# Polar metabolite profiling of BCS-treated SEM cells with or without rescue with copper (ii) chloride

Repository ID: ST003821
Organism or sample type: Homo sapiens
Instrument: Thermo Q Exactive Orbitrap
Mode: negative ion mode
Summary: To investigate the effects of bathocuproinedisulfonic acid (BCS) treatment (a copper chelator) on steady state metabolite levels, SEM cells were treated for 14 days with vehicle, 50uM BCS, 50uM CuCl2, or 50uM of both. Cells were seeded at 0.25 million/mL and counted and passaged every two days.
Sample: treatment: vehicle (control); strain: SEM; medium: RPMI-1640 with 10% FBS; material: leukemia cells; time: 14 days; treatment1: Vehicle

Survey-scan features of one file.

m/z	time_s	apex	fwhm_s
136.863	503	1.9e5	12
391.069	503	1.9e5	9
790.942	503	1.7e5	10
317.088	503	1.7e5	12
361.023	503	1.6e5	7
139.023	503	1.6e5	16
345.047	503	1.5e5	15
451.072	503	1.2e5	5
260.049	503	1.1e5	7
358.024	503	1.1e5	15
322.980	503	1.0e5	15
419.064	505	1.3e5	10
344.978	505	1.7e5	20
166.015	505	1.6e5	16
390.982	505	1.5e5	9
187.098	505	1.2e5	16
351.038	506	7.1e5	9
323.043	506	6.9e5	16
532.996	506	2.5e5	15
350.041	506	1.6e5	9
165.020	506	5.3e5	22
437.074	506	2.3e5	16
394.938	506	1.9e5	9
625.952	506	1.7e5	12
338.016	506	1.4e5	19
325.042	506	1.3e5	13
372.972	506	1.2e5	12
337.022	506	1.1e5	9
343.052	508	3.2e5	15
157.014	508	3.2e5	13
141.980	508	2.5e5	13
259.977	508	1.5e5	18
253.057	508	1.3e5	15
164.989	508	1.2e5	16
128.007	508	1.2e5	15
169.087	508	1.1e5	9
423.077	508	1.0e5	11
201.041	509	3.5e5	19
179.020	509	3.4e5	27
157.087	509	2.1e5	21
